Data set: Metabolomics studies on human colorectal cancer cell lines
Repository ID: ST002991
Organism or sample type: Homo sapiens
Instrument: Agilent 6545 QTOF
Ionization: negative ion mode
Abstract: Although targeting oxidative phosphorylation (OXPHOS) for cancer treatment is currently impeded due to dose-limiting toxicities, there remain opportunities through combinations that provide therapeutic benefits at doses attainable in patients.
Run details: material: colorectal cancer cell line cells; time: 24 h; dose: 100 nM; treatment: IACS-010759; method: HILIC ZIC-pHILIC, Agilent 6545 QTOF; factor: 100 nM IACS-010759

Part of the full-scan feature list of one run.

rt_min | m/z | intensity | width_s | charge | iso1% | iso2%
26.92 | 238.145 | 2.3e3 | 5 | - | - | -
26.93 | 146.040 | 4.5e3 | 277 | - | - | -
26.93 | 326.037 | 3.3e3 | 8 | - | - | -
26.94 | 376.030 | 2.4e3 | 20 | - | - | -
26.95 | 344.062 | 3.5e3 | 12 | - | - | -
26.97 | 198.955 | 9.9e3 | 5 | - | - | -
26.97 | 198.969 | 6.5e3 | 5 | - | - | -
27.00 | 510.900 | 3.2e3 | 8 | - | - | -
27.00 | 303.543 | 2.3e3 | 40 | - | - | -
27.02 | 196.904 | 2.8e3 | 9 | - | - | -
27.03 | 335.042 | 3.5e3 | 7 | - | - | -
27.03 | 373.082 | 2.4e3 | 57 | - | - | -
27.03 | 174.972 | 2.2e3 | 8 | - | - | -
27.04 | 197.958 | 3.4e3 | 20 | - | - | -
27.06 | 409.901 | 7.7e3 | 157 | - | - | -
27.06 | 274.893 | 6.5e3 | 82 | - | - | -
27.06 | 412.114 | 2.5e3 | 12 | - | - | -
27.07 | 326.030 | 3.5e3 | 5 | - | - | -
27.09 | 334.859 | 2.4e3 | 114 | - | - | -
27.11 | 326.033 | 3.7e3 | 18 | - | - | -
27.11 | 251.049 | 2.2e3 | 34 | - | - | -
27.12 | 410.900 | 4.5e3 | 126 | - | - | -
27.13 | 418.098 | 2.7e3 | 20 | - | - | -
27.15 | 544.845 | 5.7e3 | 117 | - | - | -
27.16 | 147.029 | 2.5e3 | 63 | - | - | -
27.16 | 306.096 | 2.2e3 | 58 | - | - | -
27.20 | 198.954 | 8.8e3 | 9 | - | - | -
27.20 | 241.964 | 2.2e3 | 36 | - | - | -
27.22 | 258.940 | 3.5e3 | 5 | - | - | -
27.22 | 195.922 | 3.0e3 | 59 | - | - | -
27.24 | 174.956 | 3.7e3 | 49 | - | - | -
27.26 | 164.035 | 1.0e4 | 181 | - | - | -
27.28 | 347.103 | 4.0e3 | 118 | - | - | -
27.28 | 347.125 | 2.1e3 | 27 | - | - | -
27.29 | 198.957 | 9.7e3 | 25 | - | - | -
27.30 | 389.913 | 3.0e3 | 11 | - | - | -
27.30 | 224.020 | 2.2e3 | 22 | - | - | -
27.30 | 467.891 | 2.2e3 | 14 | - | - | -
27.32 | 335.043 | 3.8e3 | 11 | - | - | -
27.34 | 198.970 | 5.9e3 | 5 | - | - | -
27.34 | 487.878 | 5.7e3 | 133 | - | - | -
27.36 | 417.095 | 1.1e4 | 6 | - | - | -
27.37 | 411.112 | 7.9e3 | 11 | - | - | -
27.37 | 326.037 | 3.6e3 | 8 | - | - | -
27.38 | 390.890 | 6.0e3 | 131 | - | - | -
27.38 | 426.101 | 2.6e3 | 22 | - | - | -
27.42 | 164.051 | 5.5e3 | 182 | - | - | -
27.42 | 329.092 | 3.0e3 | 154 | - | - | -
27.43 | 174.971 | 2.7e3 | 4 | - | - | -
27.43 | 426.579 | 2.4e3 | 51 | - | - | -
27.44 | 564.855 | 8.3e3 | 117 | - | - | -
27.44 | 268.009 | 2.8e3 | 70 | - | - | -
27.45 | 466.892 | 7.9e3 | 103 | - | - | -
27.45 | 197.959 | 3.0e3 | 21 | - | - | -
27.46 | 436.086 | 1.1e4 | 142 | - | - | -
27.46 | 335.040 | 4.7e3 | 31 | 2 | 33 | -
27.46 | 250.947 | 4.2e3 | 41 | - | - | -
27.46 | 426.101 | 3.2e3 | 14 | - | - | -
27.46 | 196.905 | 2.8e3 | 14 | - | - | -
27.47 | 434.098 | 6.8e3 | 103 | - | - | -
27.47 | 253.037 | 3.5e3 | 6 | - | - | -
27.47 | 545.844 | 2.1e3 | 96 | - | - | -
27.50 | 249.995 | 2.9e3 | 15 | - | - | -
27.51 | 344.062 | 3.6e3 | 24 | - | - | -
27.53 | 390.911 | 2.5e3 | 9 | - | - | -
27.54 | 352.871 | 2.4e3 | 50 | - | - | -
27.55 | 436.109 | 6.4e3 | 12 | - | - | -
27.56 | 253.018 | 7.7e3 | 165 | - | - | -
27.56 | 251.030 | 4.0e3 | 101 | - | - | -
27.57 | 370.881 | 3.8e3 | 116 | - | - | -
27.57 | 565.854 | 2.4e3 | 57 | - | - | -
27.59 | 437.089 | 2.7e3 | 85 | - | - | -
27.59 | 451.077 | 2.7e3 | 122 | - | - | -
27.59 | 224.021 | 2.3e3 | 4 | - | - | -
27.60 | 642.830 | 2.7e3 | 110 | - | - | -
27.60 | 373.082 | 2.5e3 | 64 | - | - | -
27.61 | 334.544 | 4.2e3 | 62 | - | - | -
27.62 | 426.079 | 4.8e3 | 89 | - | - | -
27.62 | 641.831 | 3.3e3 | 56 | - | - | -
27.62 | 242.103 | 2.3e3 | 60 | - | - | -
27.63 | 411.111 | 1.1e4 | 7 | 1 | 29 | -
27.63 | 189.031 | 4.8e3 | 97 | - | - | -
27.63 | 326.036 | 3.6e3 | 26 | - | - | -
27.63 | 196.907 | 2.4e3 | 6 | - | - | -
27.64 | 344.041 | 7.2e3 | 135 | 1 | 22 | -
27.64 | 413.099 | 3.2e3 | 97 | - | - | -
27.65 | 640.832 | 7.4e3 | 108 | - | - | -
27.65 | 640.858 | 3.5e3 | 6 | - | - | -
27.65 | 426.579 | 2.7e3 | 26 | - | - | -
27.65 | 437.088 | 2.7e3 | 29 | - | - | -
27.65 | 224.020 | 2.6e3 | 50 | - | - | -
27.66 | 174.971 | 3.4e3 | 5 | - | - | -
27.66 | 294.897 | 2.6e3 | 20 | - | - | -
27.69 | 417.095 | 1.1e4 | 23 | - | - | -
27.69 | 718.808 | 2.1e3 | 103 | 1 | 47 | -
27.70 | 396.865 | 4.0e3 | 66 | - | - | -
27.70 | 563.882 | 3.9e3 | 5 | - | - | -
27.70 | 191.035 | 2.5e3 | 18 | - | - | -
27.70 | 293.898 | 2.4e3 | 25 | - | - | -
27.71 | 198.970 | 6.0e3 | 12 | - | - | -
27.72 | 235.007 | 2.2e3 | 110 | - | - | -
27.73 | 414.876 | 2.7e3 | 49 | 1 | 32 | -
27.74 | 234.923 | 4.3e3 | 16 | - | - | -
27.77 | 240.142 | 3.8e3 | 48 | - | - | -
27.77 | 121.043 | 2.4e3 | 147 | - | - | -
27.77 | 396.888 | 2.1e3 | 21 | - | - | -
27.78 | 474.841 | 3.4e3 | 49 | - | - | -
27.78 | 196.908 | 2.6e3 | 4 | - | - | -
27.78 | 352.866 | 2.3e3 | 16 | - | - | -
27.78 | 294.893 | 2.2e3 | 6 | - | - | -
27.79 | 233.039 | 3.3e3 | 97 | - | - | -
27.79 | 389.914 | 2.4e3 | 9 | - | - | -
27.80 | 311.912 | 2.2e3 | 39 | - | - | -
27.81 | 306.096 | 2.4e3 | 60 | - | - | -
27.81 | 426.099 | 2.2e3 | 7 | - | - | -
27.82 | 306.076 | 4.6e3 | 84 | 1 | 23 | -
27.82 | 253.037 | 2.5e3 | 7 | - | - | -
27.82 | 245.917 | 2.1e3 | 109 | - | - | -
27.84 | 466.892 | 4.3e3 | 10 | - | - | -
27.84 | 188.093 | 3.4e3 | 58 | - | - | -
27.84 | 391.092 | 2.8e3 | 141 | - | - | -
27.84 | 293.911 | 2.3e3 | 11 | - | - | -
27.86 | 288.972 | 2.7e3 | 9 | - | - | -
27.86 | 489.090 | 2.1e3 | 26 | - | - | -
27.87 | 335.043 | 3.1e3 | 11 | - | - | -
27.87 | 344.062 | 3.0e3 | 8 | - | - | -
27.88 | 412.091 | 6.0e3 | 68 | - | - | -
27.88 | 325.539 | 2.5e3 | 18 | - | - | -
27.89 | 489.065 | 3.7e3 | 66 | 1 | 51 | -
27.89 | 169.098 | 2.2e3 | 18 | - | - | -
27.90 | 189.047 | 2.5e3 | 35 | - | - | -
27.91 | 238.146 | 4.2e3 | 57 | - | - | -
27.91 | 240.160 | 3.1e3 | 48 | - | - | -
27.91 | 418.097 | 2.9e3 | 18 | - | - | -
27.92 | 146.025 | 8.2e3 | 312 | - | - | -
27.92 | 128.035 | 2.1e3 | 36 | - | - | -
27.96 | 436.108 | 3.8e3 | 18 | - | - | -
27.96 | 249.996 | 2.3e3 | 14 | - | - | -
27.97 | 198.970 | 5.3e3 | 18 | - | - | -
27.98 | 326.031 | 4.2e3 | 22 | - | - | -
28.00 | 233.942 | 4.3e3 | 15 | - | - | -
28.00 | 409.900 | 2.6e3 | 9 | - | - | -
28.00 | 286.911 | 2.6e3 | 35 | - | - | -
28.00 | 426.102 | 2.5e3 | 8 | - | - | -
28.01 | 412.114 | 2.6e3 | 8 | - | - | -
28.01 | 352.861 | 2.6e3 | 14 | - | - | -
28.05 | 344.041 | 4.2e3 | 11 | - | - | -
28.07 | 239.157 | 9.6e3 | 135 | - | - | -
28.08 | 407.924 | 6.7e3 | 3 | - | - | -
28.09 | 326.050 | 2.4e3 | 11 | - | - | -
28.10 | 174.971 | 8.6e3 | 5 | - | - | -
28.15 | 288.948 | 4.3e3 | 93 | - | - | -
28.16 | 417.095 | 9.5e3 | 13 | - | - | -
28.17 | 294.889 | 4.0e3 | 12 | - | - | -
28.17 | 336.919 | 2.6e3 | 20 | - | - | -
28.22 | 274.900 | 2.1e3 | 4 | - | - | -
28.27 | 249.994 | 2.7e3 | 23 | - | - | -
28.33 | 484.903 | 2.7e3 | 12 | - | - | -
28.33 | 418.098 | 2.5e3 | 8 | - | - | -
28.33 | 233.038 | 2.4e3 | 6 | - | - | -
28.35 | 120.053 | 5.6e3 | 22 | - | - | -
28.35 | 294.893 | 4.3e3 | 29 | - | - | -
28.39 | 156.946 | 1.0e4 | 50 | - | - | -
28.39 | 417.095 | 9.4e3 | 24 | - | - | -
28.40 | 326.029 | 3.0e3 | 6 | - | - | -
28.40 | 196.921 | 2.4e3 | 48 | - | - | -
28.43 | 169.098 | 2.5e3 | 41 | - | - | -
28.46 | 240.156 | 2.6e3 | 6 | - | - | -
28.46 | 166.070 | 2.2e3 | 96 | - | - | -
28.48 | 138.935 | 3.0e3 | 11 | - | - | -
28.48 | 294.908 | 2.5e3 | 4 | - | - | -
28.50 | 156.959 | 5.9e3 | 5 | - | - | -
28.50 | 326.033 | 3.4e3 | 8 | - | - | -
28.51 | 234.939 | 4.9e3 | 9 | - | - | -
28.52 | 234.923 | 9.6e3 | 40 | - | - | -
28.52 | 138.937 | 3.2e3 | 37 | - | - | -
28.58 | 122.967 | 2.5e3 | 9 | - | - | -
28.59 | 257.924 | 2.6e3 | 98 | - | - | -
28.65 | 155.962 | 7.8e3 | 49 | - | - | -
28.66 | 137.951 | 2.4e3 | 37 | - | - | -
28.68 | 418.097 | 2.4e3 | 7 | - | - | -
28.69 | 262.144 | 3.2e3 | 14 | - | - | -
28.70 | 116.941 | 8.5e3 | 5 | - | - | -
28.70 | 335.037 | 3.8e3 | 29 | - | - | -
28.70 | 313.929 | 3.5e3 | 34 | - | - | -
28.70 | 260.129 | 2.3e3 | 9 | - | - | -
28.71 | 240.160 | 1.0e4 | 7 | 1 | 17 | -
28.71 | 208.934 | 1.0e4 | 3 | - | - | -
28.71 | 467.139 | 9.5e3 | 6 | 1 | 37 | -
28.71 | 93.034 | 8.7e3 | 4 | - | - | -
28.71 | 361.999 | 8.4e3 | 3 | - | - | -
28.71 | 223.188 | 7.9e3 | 5 | - | - | -
28.71 | 267.179 | 7.9e3 | 6 | - | - | -
28.71 | 350.859 | 7.8e3 | 5 | 1 | 28 | -
28.71 | 288.995 | 7.5e3 | 5 | - | - | -
28.71 | 233.020 | 7.2e3 | 5 | - | - | -
28.71 | 411.111 | 7.2e3 | 11 | - | - | -
28.71 | 192.911 | 6.8e3 | 5 | - | - | -
28.71 | 188.998 | 6.3e3 | 5 | - | - | -
28.71 | 441.125 | 6.2e3 | 5 | - | - | -
28.71 | 436.108 | 6.0e3 | 7 | - | - | -
28.71 | 176.912 | 5.9e3 | 5 | - | - | -
28.71 | 240.178 | 5.7e3 | 8 | - | - | -
28.71 | 61.989 | 4.8e3 | 5 | - | - | -
28.71 | 200.985 | 4.5e3 | 5 | - | - | -
28.71 | 99.926 | 4.4e3 | 7 | - | - | -
28.71 | 93.047 | 4.2e3 | 5 | - | - | -
28.71 | 208.951 | 4.1e3 | 3 | - | - | -
28.71 | 306.075 | 3.9e3 | 53 | - | - | -
28.71 | 426.077 | 3.9e3 | 14 | - | - | -
28.71 | 138.985 | 3.6e3 | 5 | - | - | -
28.71 | 288.907 | 3.4e3 | 5 | - | - | -
28.71 | 286.931 | 3.4e3 | 3 | - | - | -
28.71 | 128.996 | 3.3e3 | 3 | - | - | -
28.71 | 222.983 | 3.0e3 | 3 | - | - | -
28.71 | 61.999 | 2.8e3 | 4 | - | - | -
28.71 | 451.076 | 2.2e3 | 3 | - | - | -
28.71 | 428.837 | 2.1e3 | 3 | - | - | -
28.72 | 238.996 | 9.8e3 | 4 | - | - | -
28.72 | 231.005 | 8.9e3 | 5 | - | - | -
28.72 | 286.911 | 7.0e3 | 4 | - | - | -
28.72 | 181.005 | 6.9e3 | 5 | - | - | -
28.72 | 466.867 | 6.4e3 | 5 | - | - | -
28.72 | 131.006 | 6.1e3 | 5 | - | - | -
28.72 | 338.993 | 6.1e3 | 5 | - | - | -
28.72 | 244.984 | 5.7e3 | 5 | - | - | -
28.72 | 294.981 | 5.7e3 | 5 | - | - | -
28.72 | 388.967 | 5.5e3 | 5 | - | - | -
28.72 | 199.006 | 4.7e3 | 5 | - | - | -
28.72 | 545.104 | 4.4e3 | 6 | - | - | -
28.72 | 438.963 | 4.2e3 | 7 | - | - | -
28.72 | 350.881 | 4.2e3 | 5 | - | - | -
28.72 | 156.996 | 4.2e3 | 3 | - | - | -
28.72 | 178.993 | 4.0e3 | 5 | - | - | -
28.72 | 414.126 | 3.9e3 | 5 | - | - | -
28.72 | 322.975 | 3.7e3 | 3 | - | - | -
28.72 | 210.931 | 3.5e3 | 4 | - | - | -
28.72 | 92.996 | 3.4e3 | 6 | - | - | -
28.72 | 388.989 | 3.1e3 | 3 | - | - | -
28.72 | 245.004 | 3.0e3 | 3 | - | - | -
28.72 | 172.007 | 2.9e3 | 7 | - | - | -
28.72 | 380.977 | 2.5e3 | 3 | - | - | -
28.72 | 228.990 | 2.3e3 | 3 | - | - | -
28.72 | 144.992 | 2.3e3 | 3 | - | - | -
28.72 | 488.960 | 2.3e3 | 3 | - | - | -
28.74 | 388.889 | 8.2e3 | 7 | - | - | -
28.74 | 293.196 | 6.4e3 | 9 | - | - | -
28.74 | 281.002 | 5.2e3 | 7 | - | - | -
28.74 | 388.912 | 4.5e3 | 7 | - | - | -
28.74 | 330.981 | 4.4e3 | 4 | - | - | -
28.74 | 376.856 | 3.4e3 | 6 | - | - | -
28.74 | 79.969 | 2.6e3 | 14 | - | - | -
28.74 | 88.989 | 2.1e3 | 5 | - | - | -
28.75 | 752.783 | 1.0e4 | 5 | 1 | 52 | 41
28.75 | 257.924 | 1.0e4 | 8 | - | - | -
28.75 | 490.802 | 1.0e4 | 5 | 1 | 38 | -
28.75 | 533.811 | 1.0e4 | 5 | - | - | -
28.75 | 318.886 | 1.0e4 | 5 | - | - | -
28.75 | 560.805 | 9.6e3 | 5 | 1 | 52 | -
28.75 | 648.816 | 9.4e3 | 5 | 1 | 49 | 37
28.75 | 259.921 | 8.1e3 | 5 | - | - | -
28.75 | 413.823 | 7.7e3 | 5 | - | - | -
28.75 | 491.855 | 7.0e3 | 4 | - | - | -
28.75 | 718.809 | 6.9e3 | 5 | 1 | 57 | 45
28.75 | 594.774 | 6.5e3 | 4 | - | - | -
28.75 | 551.822 | 6.4e3 | 5 | - | - | -
28.75 | 432.884 | 6.3e3 | 4 | - | - | -
28.75 | 78.968 | 6.3e3 | 41 | - | - | -
28.75 | 770.794 | 6.1e3 | 5 | 1 | 72 | 49
28.75 | 744.802 | 6.1e3 | 5 | 1 | 56 | -
28.75 | 379.907 | 6.1e3 | 5 | - | - | -
28.75 | 751.787 | 5.7e3 | 4 | - | - | -
28.75 | 257.942 | 5.6e3 | 7 | - | - | -
28.75 | 587.852 | 5.5e3 | 5 | - | - | -
28.75 | 516.853 | 5.4e3 | 4 | - | - | -
28.75 | 260.919 | 5.4e3 | 7 | - | - | -
28.75 | 613.839 | 4.9e3 | 4 | - | - | -
28.75 | 691.818 | 4.8e3 | 4 | - | - | -
28.75 | 569.837 | 4.6e3 | 4 | - | - | -
28.75 | 559.808 | 4.6e3 | 4 | - | - | -
28.75 | 77.981 | 4.5e3 | 6 | - | - | -
28.75 | 339.919 | 4.1e3 | 4 | - | - | -
28.75 | 762.785 | 4.1e3 | 3 | - | - | -
28.75 | 630.800 | 3.8e3 | 4 | - | - | -
28.75 | 822.778 | 3.7e3 | 3 | - | - | -
28.75 | 509.870 | 3.7e3 | 4 | - | - | -
28.75 | 683.818 | 3.5e3 | 4 | - | - | -
28.75 | 459.829 | 3.4e3 | 4 | - | - | -
28.75 | 516.797 | 3.4e3 | 3 | - | - | -
28.75 | 550.766 | 2.9e3 | 3 | - | - | -
28.75 | 934.732 | 2.6e3 | 3 | - | - | -
28.76 | 804.773 | 1.0e4 | 4 | 1 | 56 | 42
28.76 | 777.780 | 9.9e3 | 4 | - | - | -
28.76 | 614.838 | 9.7e3 | 5 | 1 | 41 | 40
28.76 | 655.795 | 9.5e3 | 4 | - | - | -
28.76 | 77.970 | 8.8e3 | 6 | - | - | -
28.76 | 639.781 | 8.4e3 | 4 | 1 | 59 | -
28.76 | 882.749 | 8.0e3 | 4 | 1 | 69 | 47
28.76 | 760.768 | 7.9e3 | 4 | 1 | 61 | -
28.76 | 681.792 | 7.8e3 | 4 | - | - | -
28.76 | 726.795 | 7.7e3 | 5 | 1 | 54 | 44
28.76 | 856.755 | 7.6e3 | 4 | 1 | 68 | 47
28.76 | 606.854 | 7.4e3 | 5 | 1 | 42 | -
28.76 | 796.787 | 6.8e3 | 4 | 1 | 65 | 54
28.76 | 803.775 | 6.6e3 | 5 | - | - | -
28.76 | 380.926 | 6.6e3 | 6 | - | - | -
28.76 | 214.914 | 6.6e3 | 5 | - | - | -
28.76 | 637.786 | 6.1e3 | 4 | - | - | -
28.76 | 734.773 | 5.8e3 | 4 | 1 | 54 | -
28.76 | 881.751 | 5.7e3 | 3 | - | - | -
28.76 | 874.764 | 5.6e3 | 4 | 1 | 64 | -
28.76 | 795.789 | 5.1e3 | 3 | - | - | -
28.76 | 684.823 | 5.0e3 | 3 | - | - | -
28.76 | 725.799 | 4.8e3 | 5 | - | - | -
28.76 | 759.769 | 4.7e3 | 3 | - | - | -
28.76 | 318.906 | 4.7e3 | 5 | - | - | -
28.76 | 561.855 | 4.6e3 | 4 | - | - | -
28.76 | 620.827 | 4.6e3 | 3 | - | - | -
28.76 | 855.757 | 4.5e3 | 3 | - | - | -
28.76 | 960.725 | 4.4e3 | 4 | 1 | 84 | -
28.76 | 259.938 | 4.4e3 | 9 | - | - | -
28.76 | 698.802 | 4.4e3 | 4 | - | - | -
28.76 | 603.814 | 4.3e3 | 5 | - | - | -
28.76 | 838.745 | 4.2e3 | 4 | - | - | -
28.76 | 830.764 | 4.0e3 | 4 | 1 | 59 | -
28.76 | 665.827 | 3.9e3 | 5 | - | - | -
28.76 | 848.769 | 3.9e3 | 3 | 1 | 61 | -
28.76 | 275.880 | 3.8e3 | 5 | - | - | -
28.76 | 210.900 | 3.8e3 | 6 | - | - | -
28.76 | 908.743 | 3.8e3 | 3 | 1 | 72 | -
28.76 | 448.848 | 3.8e3 | 4 | - | - | -
28.76 | 717.812 | 3.7e3 | 3 | - | - | -
28.76 | 156.960 | 3.7e3 | 5 | - | - | -
28.76 | 438.877 | 3.6e3 | 4 | - | - | -
28.76 | 362.894 | 3.6e3 | 5 | - | - | -
28.76 | 647.820 | 3.6e3 | 4 | - | - | -
28.76 | 78.978 | 3.6e3 | 33 | - | - | -
28.76 | 214.932 | 3.5e3 | 5 | - | - | -
28.76 | 769.797 | 3.4e3 | 4 | - | - | -
28.76 | 743.800 | 3.4e3 | 3 | - | - | -
28.76 | 276.932 | 3.3e3 | 5 | - | - | -
28.76 | 864.738 | 3.3e3 | 3 | - | - | -
28.76 | 810.842 | 3.3e3 | 3 | - | - | -
28.76 | 379.930 | 3.2e3 | 28 | - | - | -
28.76 | 907.747 | 3.2e3 | 3 | - | - | -
28.76 | 900.758 | 3.1e3 | 3 | - | - | -
28.76 | 959.728 | 3.1e3 | 3 | - | - | -
28.76 | 873.765 | 3.0e3 | 3 | - | - | -
28.76 | 317.891 | 2.9e3 | 4 | - | - | -
28.76 | 605.850 | 2.9e3 | 3 | - | - | -
28.76 | 466.890 | 2.9e3 | 5 | - | - | -
28.76 | 776.781 | 2.8e3 | 3 | - | - | -
28.76 | 422.860 | 2.7e3 | 3 | - | - | -
28.76 | 829.766 | 2.6e3 | 3 | - | - | -
28.76 | 708.783 | 2.5e3 | 3 | - | - | -
28.77 | 233.942 | 9.0e3 | 39 | - | - | -
28.77 | 604.812 | 6.5e3 | 5 | 1 | 58 | -
28.77 | 543.848 | 6.2e3 | 4 | - | - | -
28.77 | 786.760 | 2.7e3 | 3 | - | - | -
28.78 | 302.928 | 7.4e3 | 11 | - | - | -
28.78 | 197.957 | 7.3e3 | 10 | - | - | -
28.78 | 132.923 | 6.1e3 | 7 | - | - | -
28.78 | 178.911 | 5.7e3 | 6 | - | - | -
28.78 | 311.922 | 5.4e3 | 7 | - | - | -
28.78 | 241.964 | 4.7e3 | 25 | - | - | -
28.78 | 301.930 | 3.8e3 | 9 | - | - | -
28.78 | 100.946 | 3.7e3 | 7 | - | - | -
28.78 | 197.975 | 3.6e3 | 11 | - | - | -
28.78 | 541.473 | 3.4e3 | 18 | - | - | -
28.78 | 199.954 | 3.4e3 | 14 | - | - | -
28.78 | 302.948 | 3.2e3 | 11 | - | - | -
28.78 | 483.880 | 3.2e3 | 26 | - | - | -
28.78 | 178.927 | 2.4e3 | 9 | - | - | -
28.79 | 100.934 | 7.3e3 | 8 | - | - | -
28.79 | 115.934 | 6.7e3 | 7 | - | - | -
28.79 | 109.942 | 3.9e3 | 21 | - | - | -
28.79 | 132.938 | 3.5e3 | 5 | - | - | -
28.79 | 288.877 | 3.0e3 | 5 | - | - | -
28.80 | 242.961 | 1.0e4 | 26 | - | - | -
28.80 | 1047.903 | 8.5e3 | 9 | - | - | -
28.80 | 242.979 | 4.8e3 | 27 | - | - | -
28.80 | 394.997 | 2.5e3 | 3 | - | - | -
28.81 | 86.012 | 2.8e3 | 7 | - | - | -
28.81 | 241.983 | 2.4e3 | 9 | - | - | -
28.86 | 88.988 | 2.1e3 | 10 | - | - | -
28.89 | 276.065 | 2.5e3 | 15 | - | - | -
28.90 | 472.944 | 3.3e3 | 22 | - | - | -
28.90 | 418.098 | 2.4e3 | 7 | - | - | -
28.90 | 298.155 | 2.2e3 | 6 | - | - | -
28.92 | 414.898 | 4.1e3 | 5 | - | - | -
28.92 | 376.030 | 2.2e3 | 9 | - | - | -
28.92 | 456.854 | 2.1e3 | 5 | - | - | -
28.93 | 251.049 | 3.9e3 | 26 | - | - | -
28.93 | 166.070 | 2.2e3 | 34 | - | - | -
28.93 | 306.097 | 2.1e3 | 22 | - | - | -
28.93 | 499.952 | 2.1e3 | 17 | - | - | -
28.94 | 162.956 | 3.5e3 | 16 | - | - | -
28.94 | 312.191 | 2.8e3 | 6 | - | - | -
28.95 | 297.172 | 4.6e3 | 39 | - | - | -
28.95 | 264.160 | 2.2e3 | 6 | - | - | -
